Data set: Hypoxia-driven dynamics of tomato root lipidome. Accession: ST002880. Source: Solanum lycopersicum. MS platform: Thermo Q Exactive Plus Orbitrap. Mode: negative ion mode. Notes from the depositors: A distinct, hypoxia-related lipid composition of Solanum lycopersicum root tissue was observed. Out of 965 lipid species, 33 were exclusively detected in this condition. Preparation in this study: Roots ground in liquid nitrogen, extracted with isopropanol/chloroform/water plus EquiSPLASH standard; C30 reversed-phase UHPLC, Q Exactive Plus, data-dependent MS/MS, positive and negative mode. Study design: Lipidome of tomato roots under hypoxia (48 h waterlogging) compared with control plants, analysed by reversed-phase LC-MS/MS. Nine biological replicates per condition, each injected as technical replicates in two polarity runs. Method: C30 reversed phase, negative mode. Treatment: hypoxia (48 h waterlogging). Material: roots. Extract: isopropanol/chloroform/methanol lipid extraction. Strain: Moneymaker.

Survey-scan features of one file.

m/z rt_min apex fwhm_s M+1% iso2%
113.988 21.54 6.2e5 13 - -
158.974 21.55 6.9e6 13 - -
116.920 21.55 7.8e5 6 - -
145.922 21.59 6.6e5 24 - -
778.618 21.60 1.6e6 7 49 13
824.608 21.60 5.3e5 9 64 20
158.974 21.61 6.9e6 9 - -
115.919 21.61 6.6e6 26 - -
144.922 21.61 5.6e6 25 1 -
116.927 21.61 4.1e6 25 - -
132.922 21.61 2.3e6 25 - -
710.631 21.61 2.2e6 9 47 13
100.932 21.61 1.4e6 25 - -
117.935 21.61 5.6e5 18 - -
116.920 21.64 6.4e5 8 - -
113.988 21.85 5.6e5 15 - -
914.686 21.93 8.1e5 10 57 18
113.988 21.93 6.5e5 15 - -
585.525 22.11 6.0e5 12 41 10
116.920 22.15 5.9e5 5 - -
158.974 22.19 6.3e6 20 - -
100.932 22.19 1.2e6 14 - -
117.935 22.21 5.1e5 9 - -
212.910 22.22 1.3e6 18 - -
116.920 22.22 6.8e5 8 8 -
226.978 22.24 1.2e6 19 5 1
857.651 22.38 2.1e6 9 - -
858.655 22.40 1.2e6 10 - -
826.634 22.50 2.8e6 9 51 -
831.636 22.50 9.7e5 7 54 17
113.988 22.63 5.4e5 11 - -
724.647 22.71 5.7e5 8 48 15
113.988 22.72 6.1e5 24 - -
158.974 22.78 7.1e6 26 3 3
132.922 22.78 2.3e6 26 - -
117.935 22.78 6.0e5 15 - -
116.927 22.86 4.0e6 25 - -
212.910 22.86 1.6e6 24 - -
100.932 22.86 1.5e6 24 - -
159.975 22.86 8.1e5 27 - -
